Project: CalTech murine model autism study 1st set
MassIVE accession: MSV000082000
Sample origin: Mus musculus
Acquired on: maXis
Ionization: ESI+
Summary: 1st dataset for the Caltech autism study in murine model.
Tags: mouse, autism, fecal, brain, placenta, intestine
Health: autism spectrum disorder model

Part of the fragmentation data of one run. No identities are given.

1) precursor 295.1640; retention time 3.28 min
│ Ion m/z │ Abundance │
│ 84.0417 │ 12 │
│ 85.0262 │ 12 │
│ 86.0948 │ 82 │
│ 116.0199 │ 10 │
│ 120.0798 │ 34 │
│ 132.0076 │ 10 │
│ 181.0559 │ 11 │
│ 182.0815 │ 18 │
│ 237.0733 │ 21 │
│ 295.1660 │ 100 │

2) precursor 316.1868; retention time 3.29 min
│ Ion m/z │ Abundance │
│ 84.0435 │ 39 │
│ 104.0540 │ 36 │
│ 116.0687 │ 30 │
│ 129.1004 │ 33 │
│ 141.1025 │ 38 │
│ 147.1140 │ 40 │
│ 169.1304 │ 43 │
│ 286.8357 │ 34 │
│ 292.8509 │ 40 │
│ 316.1842 │ 100 │

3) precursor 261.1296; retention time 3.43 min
│ Ion m/z │ Abundance │
│ 98.9745 │ 44 │
│ 132.0813 │ 13 │
│ 132.1019 │ 14 │
│ 158.0126 │ 14 │
│ 159.0079 │ 13 │
│ 177.0075 │ 54 │
│ 177.0950 │ 14 │
│ 188.0681 │ 15 │
│ 205.0972 │ 22 │
│ 261.1313 │ 100 │

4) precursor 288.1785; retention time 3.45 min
│ Ion m/z │ Abundance │
│ 127.0866 │ 14 │
│ 136.0762 │ 13 │
│ 145.0832 │ 14 │
│ 155.0793 │ 26 │
│ 179.0333 │ 11 │
│ 184.9846 │ 11 │
│ 229.1522 │ 10 │
│ 249.1559 │ 10 │
│ 261.0674 │ 10 │
│ 288.1796 │ 100 │

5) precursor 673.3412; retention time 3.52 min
│ Ion m/z │ Abundance │
│ 138.0566 │ 8 │
│ 147.0921 │ 15 │
│ 155.0809 │ 26 │
│ 217.1169 │ 100 │
│ 218.1177 │ 18 │
│ 254.1497 │ 8 │
│ 420.1982 │ 9 │
│ 470.2592 │ 23 │
│ 670.3522 │ 9 │
│ 673.3412 │ 64 │

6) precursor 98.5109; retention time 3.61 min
│ Ion m/z │ Abundance │
│ 76.9991 │ 32 │
│ 78.9975 │ 28 │
│ 87.0031 │ 100 │
│ 96.0108 │ 67 │

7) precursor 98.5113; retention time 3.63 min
│ Ion m/z │ Abundance │
│ 77.9978 │ 56 │
│ 87.0034 │ 100 │
│ 88.0054 │ 26 │

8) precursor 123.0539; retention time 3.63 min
│ Ion m/z │ Abundance │
│ 90.9434 │ 3 │
│ 99.9525 │ 3 │
│ 109.0653 │ 4 │
│ 113.9622 │ 12 │
│ 123.0536 │ 100 │

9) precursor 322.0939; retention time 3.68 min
│ Ion m/z │ Abundance │
│ 86.0971 │ 12 │
│ 114.0356 │ 27 │
│ 145.0474 │ 12 │
│ 160.0405 │ 100 │
│ 161.0454 │ 14 │
│ 170.0616 │ 4 │
│ 276.0964 │ 4 │
│ 305.0760 │ 5 │
│ 320.1523 │ 10 │
│ 322.0959 │ 92 │

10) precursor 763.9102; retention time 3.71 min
│ Ion m/z │ Abundance │
│ 129.1019 │ 19 │
│ 161.0771 │ 13 │
│ 183.1474 │ 23 │
│ 313.1908 │ 16 │
│ 443.2372 │ 18 │
│ 461.0721 │ 13 │
│ 658.8477 │ 17 │
│ 760.3750 │ 13 │
│ 762.3514 │ 15 │
│ 763.9072 │ 100 │

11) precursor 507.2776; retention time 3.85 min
│ Ion m/z │ Abundance │
│ 86.0918 │ 33 │
│ 120.0790 │ 44 │
│ 129.1015 │ 52 │
│ 167.0797 │ 33 │
│ 183.1477 │ 33 │
│ 213.1186 │ 43 │
│ 480.2425 │ 36 │
│ 505.6957 │ 31 │
│ 505.7542 │ 57 │
│ 507.2782 │ 100 │

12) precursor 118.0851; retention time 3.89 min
│ Ion m/z │ Abundance │
│ 107.0064 │ 4 │
│ 118.0853 │ 100 │

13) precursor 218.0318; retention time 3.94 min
│ Ion m/z │ Abundance │
│ 98.9745 │ 91 │
│ 116.9845 │ 94 │
│ 153.0177 │ 85 │
│ 159.0816 │ 79 │
│ 166.0333 │ 97 │
│ 173.9781 │ 85 │
│ 177.0503 │ 100 │
│ 181.0306 │ 85 │
│ 188.0670 │ 79 │
│ 200.0896 │ 79 │

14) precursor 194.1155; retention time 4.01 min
│ Ion m/z │ Abundance │
│ 120.0796 │ 54 │
│ 121.0823 │ 8 │
│ 128.9825 │ 15 │
│ 134.0045 │ 11 │
│ 134.0269 │ 12 │
│ 135.0768 │ 11 │
│ 157.0066 │ 9 │
│ 157.0671 │ 8 │
│ 171.1244 │ 10 │
│ 194.1162 │ 100 │

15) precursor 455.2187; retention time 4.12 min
│ Ion m/z │ Abundance │
│ 86.0947 │ 16 │
│ 102.0541 │ 10 │
│ 116.0690 │ 45 │
│ 226.1575 │ 7 │
│ 241.1213 │ 7 │
│ 278.1548 │ 6 │
│ 397.1302 │ 6 │
│ 397.6871 │ 18 │
│ 398.1819 │ 9 │
│ 455.2212 │ 100 │

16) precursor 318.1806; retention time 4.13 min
│ Ion m/z │ Abundance │
│ 86.0966 │ 36 │
│ 146.0606 │ 20 │
│ 166.0829 │ 14 │
│ 185.1266 │ 44 │
│ 188.0708 │ 37 │
│ 198.0432 │ 12 │
│ 260.0834 │ 13 │
│ 284.0681 │ 14 │
│ 284.3299 │ 17 │
│ 318.1820 │ 100 │

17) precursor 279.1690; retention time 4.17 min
│ Ion m/z │ Abundance │
│ 86.0954 │ 100 │
│ 98.9749 │ 17 │
│ 120.0809 │ 23 │
│ 138.0634 │ 10 │
│ 158.9911 │ 10 │
│ 200.0686 │ 11 │
│ 237.0215 │ 10 │
│ 241.0842 │ 15 │
│ 251.1577 │ 13 │
│ 279.1661 │ 54 │

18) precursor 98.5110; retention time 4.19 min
│ Ion m/z │ Abundance │
│ 87.0011 │ 31 │
│ 96.0101 │ 100 │
│ 98.5113 │ 42 │

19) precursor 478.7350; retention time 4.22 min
│ Ion m/z │ Abundance │
│ 84.0781 │ 76 │
│ 104.0525 │ 69 │
│ 129.0986 │ 100 │
│ 130.0461 │ 64 │
│ 201.0912 │ 56 │
│ 215.1500 │ 54 │
│ 226.1160 │ 62 │
│ 320.1880 │ 52 │
│ 476.2747 │ 59 │
│ 476.3184 │ 65 │

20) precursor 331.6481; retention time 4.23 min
│ Ion m/z │ Abundance │
│ 118.9962 │ 18 │
│ 120.0797 │ 74 │
│ 162.1017 │ 33 │
│ 206.0719 │ 23 │
│ 235.1183 │ 28 │
│ 238.0847 │ 21 │
│ 290.8428 │ 26 │
│ 294.1266 │ 19 │
│ 315.1356 │ 21 │
│ 331.6512 │ 100 │

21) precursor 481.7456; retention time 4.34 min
│ Ion m/z │ Abundance │
│ 86.0969 │ 100 │
│ 120.0782 │ 21 │
│ 129.1029 │ 22 │
│ 134.0410 │ 16 │
│ 244.1631 │ 25 │
│ 300.1640 │ 18 │
│ 328.6697 │ 16 │
│ 341.1792 │ 17 │
│ 470.2583 │ 25 │
│ 481.7430 │ 32 │

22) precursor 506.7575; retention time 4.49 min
│ Ion m/z │ Abundance │
│ 84.0773 │ 10 │
│ 104.0518 │ 8 │
│ 129.1011 │ 25 │
│ 159.0894 │ 8 │
│ 201.0915 │ 11 │
│ 215.1355 │ 11 │
│ 226.1182 │ 11 │
│ 244.1300 │ 16 │
│ 355.1618 │ 8 │
│ 506.7553 │ 100 │

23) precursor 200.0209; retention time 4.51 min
│ Ion m/z │ Abundance │
│ 98.9741 │ 100 │
│ 99.9776 │ 11 │
│ 137.0923 │ 12 │
│ 158.0099 │ 17 │
│ 158.9700 │ 18 │
│ 158.9897 │ 16 │
│ 165.0359 │ 11 │
│ 176.9987 │ 16 │
│ 178.1054 │ 13 │
│ 195.0195 │ 12 │

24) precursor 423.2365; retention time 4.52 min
│ Ion m/z │ Abundance │
│ 84.0803 │ 13 │
│ 86.0966 │ 11 │
│ 120.0795 │ 7 │
│ 239.1099 │ 8 │
│ 290.1289 │ 7 │
│ 301.9891 │ 7 │
│ 317.1823 │ 7 │
│ 368.4561 │ 7 │
│ 420.6747 │ 9 │
│ 423.2393 │ 100 │

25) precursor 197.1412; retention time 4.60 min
│ Ion m/z │ Abundance │
│ 98.9756 │ 9 │
│ 106.0065 │ 10 │
│ 116.9814 │ 9 │
│ 152.0600 │ 10 │
│ 155.9724 │ 100 │
│ 157.0399 │ 11 │
│ 160.0280 │ 13 │
│ 173.9806 │ 40 │
│ 175.9921 │ 15 │
│ 194.1910 │ 13 │

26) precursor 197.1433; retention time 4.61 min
│ Ion m/z │ Abundance │
│ 104.9976 │ 20 │
│ 132.9582 │ 21 │
│ 140.1431 │ 14 │
│ 142.9542 │ 32 │
│ 146.0119 │ 17 │
│ 150.9707 │ 16 │
│ 155.9711 │ 100 │
│ 173.9829 │ 86 │
│ 186.1909 │ 18 │
│ 197.1443 │ 26 │

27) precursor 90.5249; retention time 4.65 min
│ Ion m/z │ Abundance │
│ 77.9959 │ 12 │
│ 82.9972 │ 15 │
│ 87.0024 │ 100 │
│ 88.0058 │ 15 │

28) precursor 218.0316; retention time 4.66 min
│ Ion m/z │ Abundance │
│ 90.9718 │ 43 │
│ 98.9906 │ 46 │
│ 127.0936 │ 51 │
│ 158.9958 │ 100 │
│ 174.0880 │ 46 │
│ 176.9500 │ 40 │
│ 177.0013 │ 65 │
│ 195.0042 │ 42 │
│ 198.0770 │ 49 │
│ 205.9645 │ 49 │

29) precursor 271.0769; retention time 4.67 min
│ Ion m/z │ Abundance │
│ 134.9935 │ 11 │
│ 164.0485 │ 10 │
│ 170.0740 │ 11 │
│ 182.0790 │ 10 │
│ 208.1652 │ 11 │
│ 215.1223 │ 10 │
│ 233.0559 │ 10 │
│ 238.0606 │ 13 │
│ 268.0323 │ 14 │
│ 271.0777 │ 100 │

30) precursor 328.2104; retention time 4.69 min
│ Ion m/z │ Abundance │
│ 85.0271 │ 26 │
│ 109.0993 │ 14 │
│ 121.0987 │ 8 │
│ 125.0982 │ 10 │
│ 130.0499 │ 8 │
│ 145.0436 │ 9 │
│ 209.0451 │ 8 │
│ 222.0654 │ 10 │
│ 248.0105 │ 8 │
│ 328.2129 │ 100 │
